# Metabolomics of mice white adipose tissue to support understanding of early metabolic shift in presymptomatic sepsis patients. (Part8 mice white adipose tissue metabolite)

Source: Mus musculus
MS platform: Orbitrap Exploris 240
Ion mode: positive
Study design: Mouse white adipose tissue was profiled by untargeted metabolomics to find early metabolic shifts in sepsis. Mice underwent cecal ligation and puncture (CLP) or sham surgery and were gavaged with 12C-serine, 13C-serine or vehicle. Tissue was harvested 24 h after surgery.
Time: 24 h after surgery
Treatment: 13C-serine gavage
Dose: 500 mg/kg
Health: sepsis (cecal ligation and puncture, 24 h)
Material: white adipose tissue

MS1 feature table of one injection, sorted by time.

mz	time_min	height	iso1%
138.128	5.47	4.6e5	-
330.185	5.47	3.5e5	-
429.734	5.47	2.7e5	40
265.195	5.48	6.8e5	-
806.802	5.48	5.1e5	-
522.650	5.48	4.6e5	81
691.546	5.48	2.8e5	-
361.198	5.48	2.4e5	-
386.186	5.48	1.9e5	-
551.319	5.48	1.6e5	-
692.118	5.48	1.6e5	-
340.198	5.49	5.7e5	-
807.135	5.49	3.5e5	-
691.688	5.49	3.5e5	-
691.832	5.49	3.4e5	-
691.975	5.49	2.6e5	-
239.149	5.49	2.5e5	-
806.468	5.49	1.4e5	-
496.628	5.50	1.1e6	86
252.159	5.50	7.0e5	-
806.634	5.50	3.8e5	142
401.287	5.50	2.7e5	-
967.760	5.50	2.1e5	-
758.275	5.50	1.9e5	-
809.471	5.50	1.7e5	-
968.361	5.50	1.6e5	-
344.193	5.50	1.3e5	-
744.439	5.51	1.4e6	66
582.012	5.51	6.6e5	75
219.134	5.51	5.2e5	-
433.751	5.51	4.6e5	-
288.192	5.51	4.3e5	-
274.140	5.51	3.8e5	-
370.208	5.51	3.2e5	-
439.241	5.51	2.9e5	-
402.271	5.51	2.9e5	-
685.393	5.51	2.8e5	-
310.140	5.51	2.5e5	-
598.842	5.51	2.1e5	-
133.061	5.51	2.1e5	-
968.161	5.51	2.0e5	-
967.961	5.51	1.7e5	-
594.822	5.51	1.3e5	-
643.275	5.52	1.4e6	-
274.061	5.52	1.3e6	13
156.104	5.52	1.1e6	-
664.172	5.52	1.0e6	31
746.435	5.52	1.0e6	-
401.185	5.52	9.6e5	-
573.306	5.52	9.5e5	-
347.266	5.52	9.2e5	-
137.087	5.52	8.2e5	-
303.166	5.52	5.0e5	-
138.093	5.52	4.8e5	-
109.092	5.52	3.3e5	-
685.645	5.52	3.1e5	-
231.134	5.52	2.5e5	-
136.081	5.52	2.3e5	-
758.445	5.52	2.2e5	-
446.183	5.52	2.2e5	-
403.185	5.52	2.1e5	-
129.128	5.52	2.0e5	-
113.087	5.52	1.9e5	-
385.211	5.52	1.7e5	-
362.193	5.52	1.6e5	-
291.064	5.52	1.5e5	-
423.167	5.52	1.4e5	-
315.065	5.52	1.3e5	-
970.760	5.52	1.3e5	-
126.118	5.53	7.3e5	-
221.095	5.53	7.3e5	-
274.213	5.53	6.9e5	-
281.053	5.53	6.0e5	-
117.055	5.53	5.9e5	-
81.033	5.53	5.4e5	-
712.238	5.53	5.3e5	-
470.146	5.53	5.2e5	-
485.188	5.53	4.5e5	-
172.124	5.53	3.3e5	-
99.044	5.53	2.9e5	-
642.269	5.53	2.7e5	-
359.229	5.53	2.5e5	-
548.721	5.53	1.5e5	-
910.130	5.53	1.3e5	-
232.154	5.55	1.4e6	-
360.214	5.55	1.2e6	31
567.877	5.55	3.7e5	-
295.181	5.55	3.3e5	-
409.208	5.55	2.1e5	-
227.139	5.56	5.1e5	-
171.113	5.56	4.3e5	-
251.106	5.56	3.2e5	-
100.076	5.56	3.1e5	-
408.176	5.56	2.7e5	-
276.155	5.56	2.5e5	-
334.186	5.56	2.4e5	-
163.096	5.56	1.7e5	-
231.084	5.56	1.6e5	-
233.150	5.57	8.7e5	-
418.266	5.57	7.2e5	-
209.102	5.57	6.3e5	-
421.256	5.57	5.2e5	-
331.234	5.57	3.4e5	-
658.841	5.57	3.0e5	-
474.304	5.57	3.0e5	-
301.169	5.57	2.2e5	-
317.182	5.57	2.2e5	-
157.097	5.57	1.7e5	-
107.049	5.57	1.6e5	-
393.135	5.57	1.5e5	-
134.081	5.57	1.5e5	-
268.127	5.57	1.5e5	-
331.198	5.57	1.4e5	-
639.639	5.57	1.4e5	-
439.563	5.57	1.3e5	-
399.193	5.58	1.3e6	43
149.060	5.58	1.2e6	-
604.331	5.58	1.0e6	84
349.154	5.58	8.9e5	-
266.011	5.58	8.4e5	11
131.049	5.58	7.9e5	8
487.257	5.58	6.2e5	53
385.085	5.58	4.7e5	-
453.500	5.58	4.0e5	41
103.054	5.58	3.6e5	-
453.751	5.58	3.5e5	-
623.338	5.58	3.4e5	141
188.092	5.58	3.3e5	-
246.145	5.58	3.1e5	-
538.298	5.58	2.9e5	-
639.305	5.58	2.6e5	-
304.187	5.58	2.5e5	-
208.133	5.58	2.2e5	-
577.308	5.58	1.9e5	72
371.136	5.58	1.8e5	-
322.687	5.58	1.7e5	-
497.259	5.58	1.6e5	-
468.258	5.58	1.6e5	-
405.228	5.58	1.5e5	-
190.098	5.58	1.4e5	-
468.006	5.58	1.4e5	-
418.753	5.59	1.1e6	48
373.257	5.59	4.9e5	-
775.847	5.59	3.0e5	-
775.447	5.59	2.8e5	-
567.660	5.59	2.6e5	92
352.695	5.59	2.6e5	-
150.058	5.59	2.5e5	-
306.148	5.59	2.2e5	-
247.111	5.59	2.1e5	-
271.109	5.59	2.1e5	-
384.772	5.60	5.8e5	47
361.245	5.60	3.5e5	-
555.307	5.60	3.4e5	53
775.647	5.60	3.1e5	-
524.265	5.60	2.6e5	-
136.112	5.60	2.5e5	-
361.208	5.60	2.0e5	-
776.048	5.60	1.5e5	-
775.245	5.60	1.4e5	53
430.278	5.60	1.4e5	-
221.170	5.61	4.4e5	-
300.217	5.61	4.0e5	-
417.246	5.61	3.1e5	-
542.330	5.61	2.7e5	-
541.759	5.61	2.4e5	65
483.748	5.61	1.5e5	-
487.324	5.61	1.4e5	-
515.780	5.61	1.3e5	-
260.161	5.62	1.4e6	11
232.154	5.62	6.6e5	-
288.192	5.62	4.1e5	-
529.335	5.62	2.5e5	-
282.142	5.62	2.4e5	-
222.149	5.62	2.2e5	-
451.266	5.62	2.2e5	-
265.171	5.62	2.1e5	-
457.793	5.62	1.6e5	-
345.224	5.62	1.3e5	-
480.257	5.63	1.2e6	23
302.219	5.63	5.9e5	-
242.150	5.63	2.9e5	-
517.767	5.63	2.5e5	51
339.693	5.63	2.1e5	-
801.050	5.63	2.0e5	-
801.251	5.63	1.9e5	-
801.453	5.63	1.7e5	-
316.212	5.65	1.2e6	-
203.139	5.65	9.8e5	-
290.171	5.65	4.2e5	-
530.264	5.65	3.7e5	57
472.241	5.65	3.3e5	-
512.290	5.65	2.9e5	69
494.766	5.65	2.2e5	-
471.510	5.66	5.0e5	-
471.259	5.66	4.9e5	49
275.100	5.66	3.8e5	-
136.076	5.66	2.7e5	-
785.847	5.66	1.5e5	-
374.203	5.66	1.5e5	-
